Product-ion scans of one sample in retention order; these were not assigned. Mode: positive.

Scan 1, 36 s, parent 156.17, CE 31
95.12  0.016
110.16  1.000
111.10  0.023

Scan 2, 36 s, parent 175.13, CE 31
60.14  0.473
70.21  0.060
72.13  0.015
112.08  0.053
113.53  0.016
114.17  0.035
115.20  0.034
116.19  0.513
130.14  0.418
131.12  0.014
140.20  0.028
157.16  0.812
158.12  1.000
159.17  0.021

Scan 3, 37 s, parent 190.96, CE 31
122.94  1.000

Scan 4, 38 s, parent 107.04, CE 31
60.24  0.293
79.14  0.198
88.11  0.205
89.03  0.269
91.16  0.204
107.07  1.000

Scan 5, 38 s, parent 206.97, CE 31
122.95  1.000
147.08  0.047

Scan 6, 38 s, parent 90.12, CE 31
72.11  1.000

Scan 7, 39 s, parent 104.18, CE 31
58.25  0.017
60.19  1.000
61.21  0.023
85.56  0.025
86.26  0.019
87.02  0.056
104.18  0.543

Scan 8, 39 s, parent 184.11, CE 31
60.22  0.125
71.22  0.020
86.15  1.000
87.21  0.057
125.00  0.292
166.06  0.038
184.17  0.010

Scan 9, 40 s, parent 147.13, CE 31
101.10  0.011
130.09  1.000

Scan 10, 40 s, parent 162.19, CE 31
60.13  0.920
61.12  0.032
85.11  0.052
102.21  0.311
103.07  1.000
104.13  0.050
162.18  0.010

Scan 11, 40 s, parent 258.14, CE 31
104.14  1.000
105.23  0.011

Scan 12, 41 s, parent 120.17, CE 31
74.12  0.933
102.07  1.000

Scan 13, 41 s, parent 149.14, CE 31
84.15  0.012
102.06  0.192
103.16  0.014
130.04  1.000
131.15  0.127

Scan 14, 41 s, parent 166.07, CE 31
56.12  0.071
74.12  0.363
75.08  1.000
102.15  0.043
120.03  0.031
131.06  0.070
147.93  0.066
149.03  0.741

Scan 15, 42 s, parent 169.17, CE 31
56.17  0.072
72.22  0.036
74.10  0.394
75.13  0.023
77.12  0.138
78.09  1.000
79.09  0.011
100.11  0.010
102.10  0.036
122.96  0.037
133.23  0.014
134.16  0.045
141.05  0.020
150.23  0.026
151.11  0.295
152.06  0.790

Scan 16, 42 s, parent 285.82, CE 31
170.08  0.011
267.98  1.000

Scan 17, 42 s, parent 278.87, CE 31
149.15  0.016
181.12  0.011
204.83  0.035
221.22  0.012
225.06  0.024
226.10  0.013
243.08  0.134
244.11  0.016
260.94  1.000

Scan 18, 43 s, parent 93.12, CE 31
57.15  0.083
75.17  1.000

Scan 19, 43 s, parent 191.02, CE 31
57.13  0.017
75.11  0.046
93.19  1.000
99.01  0.074

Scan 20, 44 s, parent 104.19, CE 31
58.12  0.390
86.08  1.000

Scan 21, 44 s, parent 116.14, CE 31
70.09  1.000
71.21  0.025
116.12  0.010

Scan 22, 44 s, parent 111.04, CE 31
56.12  0.216
68.19  0.306
69.21  1.000
81.92  0.608
83.14  0.557
93.24  0.450
111.23  0.314

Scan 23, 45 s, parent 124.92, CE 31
54.96  0.035
57.21  0.119
58.28  0.063
67.06  0.069
68.22  0.207
69.09  0.231
70.07  0.036
79.39  0.090
80.19  0.052
81.17  0.612
82.15  0.785
83.13  0.191
83.86  0.026
93.27  0.033
96.21  0.561
97.07  0.715
98.04  0.030
106.19  0.273
107.07  1.000
108.15  0.145
108.99  0.162
125.01  0.243

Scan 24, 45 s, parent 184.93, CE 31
56.99  0.030
60.11  0.083
71.22  0.034
75.20  0.037
86.12  0.781
87.13  0.079
93.06  1.000
106.06  0.023
110.22  0.316
125.10  0.180
127.23  0.019
138.10  0.108
139.06  0.165
142.15  0.036
143.19  0.024
149.13  0.071
153.10  0.028
156.05  0.077
157.13  0.196
166.04  0.144
167.10  0.673
168.08  0.046

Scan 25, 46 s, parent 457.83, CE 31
205.16  0.282
268.21  0.372
286.24  0.074
289.12  0.119
291.19  0.196
293.93  0.274
296.12  0.280
304.16  0.223
307.18  0.208
326.09  0.115
334.31  0.176
336.90  0.176
338.18  0.180
355.38  0.316
359.07  0.420
360.20  0.197
365.52  0.119
378.37  0.196
403.86  0.087
421.38  0.320
439.38  0.542
440.25  1.000

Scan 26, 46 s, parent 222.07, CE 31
186.12  0.015
204.01  1.000

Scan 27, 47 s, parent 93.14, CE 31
57.14  0.070
75.17  1.000

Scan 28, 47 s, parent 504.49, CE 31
162.24  0.097
281.06  0.083
283.87  0.030
304.06  0.043
323.92  0.045
324.77  0.032
332.06  0.025
342.09  0.067
374.30  0.045
390.32  0.115
391.08  0.030
392.02  0.043
393.49  0.051
404.23  0.035
405.87  1.000
406.90  0.136
411.92  0.354
418.12  0.028
422.83  0.034
485.60  0.066
486.46  0.097
487.13  0.032

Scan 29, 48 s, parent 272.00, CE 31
93.15  0.058
254.91  1.000

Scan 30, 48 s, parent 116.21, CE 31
70.11  1.000
71.12  0.019

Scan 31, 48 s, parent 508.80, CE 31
162.25  0.022
254.36  0.183
255.01  1.000
325.22  0.020
345.17  0.017
346.17  0.098
347.03  0.104
372.20  0.021
386.89  0.015
390.91  0.029
410.02  0.020
411.26  0.010
416.01  0.164
416.70  0.378
447.96  0.019
449.16  0.021
489.90  0.023

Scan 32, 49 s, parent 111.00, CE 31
54.90  0.021
56.05  0.021
57.12  0.040
65.23  0.016
67.16  0.162
68.16  0.206
69.18  0.647
70.05  0.017
81.36  0.028
82.09  0.065
83.11  0.741
84.03  0.029
91.14  0.048
91.78  0.020
93.10  1.000
94.25  0.126
95.22  0.034
101.33  0.069
111.20  0.157

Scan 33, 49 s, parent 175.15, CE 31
70.15  0.024
112.07  1.000
115.15  0.032
116.14  0.025
129.02  0.776
139.91  0.016
157.09  0.260
158.09  0.023

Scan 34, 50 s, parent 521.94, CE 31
288.83  0.011
324.86  0.600
342.69  0.054
484.98  0.020
485.72  0.076
486.62  1.000
503.79  0.013
504.69  0.109

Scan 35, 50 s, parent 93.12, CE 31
57.14  0.074
75.15  1.000

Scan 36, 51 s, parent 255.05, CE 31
123.07  1.000

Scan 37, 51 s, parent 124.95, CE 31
57.07  0.011
68.37  0.077
69.19  0.150
75.99  0.011
79.23  0.079
81.01  0.248
82.13  0.213
83.11  0.043
88.21  0.019
94.15  0.034
95.07  0.101
96.26  0.326
97.19  0.511
98.32  0.034
106.06  0.166
107.15  1.000
108.14  0.136
109.06  0.014
110.76  0.048
114.23  0.010
125.18  0.153

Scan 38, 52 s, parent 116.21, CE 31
70.11  1.000
71.09  0.020
84.10  0.016
98.18  0.020
116.11  0.013

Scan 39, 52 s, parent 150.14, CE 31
79.21  0.075
86.00  0.028
100.11  0.067
102.12  0.090
103.26  0.132
104.15  0.198
105.17  0.049
107.18  0.091
109.26  0.077
110.25  0.030
111.14  0.034
113.03  0.034
118.93  0.027
121.12  0.224
122.27  0.233
123.14  0.441
130.23  0.078
131.10  0.662
132.03  0.930
133.14  0.585
140.88  0.063
150.11  1.000

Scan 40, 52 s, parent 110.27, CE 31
66.13  0.012
67.28  0.059
68.21  0.055
81.23  0.059
82.17  0.067
83.22  0.063
88.09  0.018
91.14  0.019
93.11  1.000
95.04  0.017
110.59  0.038

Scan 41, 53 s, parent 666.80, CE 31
204.34  0.071
369.31  0.177
434.12  0.130
462.81  0.186
487.64  0.115
514.25  0.034
532.69  0.134
568.24  0.352
577.25  0.132
585.33  0.047
591.06  0.271
616.20  0.130
630.16  0.237
637.62  0.098
647.52  0.398
648.48  1.000
649.12  0.066
650.60  0.111

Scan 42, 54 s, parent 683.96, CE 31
266.35  0.097
288.12  0.115
289.00  0.151
324.92  0.581
340.78  0.118
358.77  0.026
398.93  0.108
429.04  0.448
482.22  0.046
486.40  1.000
487.03  0.285
549.94  0.078
555.38  0.108
571.66  0.165
585.11  0.036
647.77  0.317
648.69  0.668
662.86  0.074
664.28  0.150
665.45  0.180
666.57  0.349
667.35  0.190

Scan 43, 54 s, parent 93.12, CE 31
57.14  0.083
75.16  1.000

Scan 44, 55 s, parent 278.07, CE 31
260.14  1.000

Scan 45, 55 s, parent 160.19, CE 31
55.18  0.022
60.10  0.706
61.19  0.020
83.11  0.064
101.04  1.000
102.05  0.040
141.13  0.012
142.18  0.018
143.08  0.020

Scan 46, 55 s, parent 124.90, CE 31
55.14  0.040
57.19  0.047
58.05  0.010
67.27  0.047
68.14  0.101
69.18  0.196
79.15  0.039
79.92  0.033
81.15  0.241
82.12  0.126
83.18  0.113
93.27  0.020
95.42  0.052
96.25  0.111
97.18  0.573
98.09  0.038
106.13  0.167
107.11  1.000
108.15  0.164
113.30  0.027
115.12  0.015
125.30  0.057

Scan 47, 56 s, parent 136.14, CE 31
69.08  0.008
73.22  0.089
74.12  0.017
79.20  0.054
81.03  0.007
89.09  0.717
90.21  0.120
93.14  0.192
94.18  0.026
99.10  0.020
101.99  0.011
105.17  0.013
107.08  0.578
108.12  0.090
109.12  0.044
113.59  0.021
117.24  0.114
118.15  0.146
119.22  0.094
121.37  0.017
136.06  1.000

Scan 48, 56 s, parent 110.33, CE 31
66.05  0.025
67.10  0.031
68.14  0.062
69.17  0.023
81.35  0.014
82.20  0.111
83.17  0.135
93.10  1.000
95.18  0.013
101.18  0.019
110.17  0.055

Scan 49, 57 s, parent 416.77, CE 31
123.06  0.553
132.90  0.182
152.11  0.349
209.99  0.145
219.17  0.294
237.17  0.174
245.10  0.198
255.10  0.702
275.39  0.170
286.16  0.216
304.19  0.083
327.95  0.325
329.15  0.102
343.19  0.086
346.20  0.105
353.87  0.093
358.45  0.342
381.20  0.119
394.22  0.370
398.34  0.303
399.23  1.000
400.41  0.429

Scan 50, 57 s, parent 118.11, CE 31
72.17  1.000

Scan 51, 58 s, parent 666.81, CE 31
324.98  0.386
459.51  0.086
463.84  0.422
464.45  0.128
486.91  1.000
499.75  0.122
515.34  0.356
549.54  0.191
561.08  0.219
568.83  0.149
631.57  0.152
649.10  0.489

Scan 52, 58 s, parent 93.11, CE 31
57.15  0.115
75.17  1.000
92.99  0.018

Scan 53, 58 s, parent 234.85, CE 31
72.23  0.037
118.09  1.000
179.13  0.029
189.15  0.014
190.97  0.014
207.17  0.011
216.22  0.011
217.03  0.067

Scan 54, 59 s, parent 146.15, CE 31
60.14  0.123
85.31  0.031
86.14  0.218
87.08  0.893
88.20  0.035
99.09  0.025
104.07  0.662
105.20  0.021
111.10  0.024
127.06  0.085
128.14  1.000
129.06  0.464
130.11  0.016
146.20  0.017

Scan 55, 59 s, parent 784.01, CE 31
271.07  0.057
289.00  0.074
324.91  1.000
342.73  0.014
451.05  0.011
485.84  0.076
486.67  0.591
504.68  0.021
648.24  0.023
648.85  0.077
666.72  0.017

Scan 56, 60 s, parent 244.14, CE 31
112.17  1.000

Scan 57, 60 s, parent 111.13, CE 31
55.18  0.036
56.23  0.069
66.21  0.069
67.03  0.023
68.13  0.161
69.06  0.190
70.15  0.095
81.20  0.032
82.19  0.457
83.14  0.478
84.19  1.000
93.19  0.313
94.15  0.870
95.29  0.034
103.14  0.118
111.46  0.155

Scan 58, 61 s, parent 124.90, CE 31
58.25  0.012
59.32  0.015
67.24  0.019
68.16  0.120
69.18  0.151
70.03  0.010
79.03  0.086
81.10  0.255
82.21  0.120
83.23  0.122
92.91  0.014
94.03  0.018
95.80  0.215
97.15  0.539
98.12  0.026
106.08  0.330
107.18  1.000
108.22  0.056
109.25  0.026
125.13  0.084

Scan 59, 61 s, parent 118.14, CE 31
72.13  1.000
76.14  0.011

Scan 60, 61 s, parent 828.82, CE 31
271.36  0.214
314.26  0.193
324.88  0.972
486.30  0.579
487.03  0.190
605.77  0.554
648.69  0.409
672.97  0.634
681.53  0.425
686.68  0.883
729.42  1.000
795.15  0.358
810.55  0.365

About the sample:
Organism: Rattus norvegicus
Mass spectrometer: Thermo Q Exactive Orbitrap
Material: brain tissue
Method: positive mode, reversed phase C18-PFP
Run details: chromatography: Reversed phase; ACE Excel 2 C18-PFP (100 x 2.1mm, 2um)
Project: Cocaine administration and withdrawal
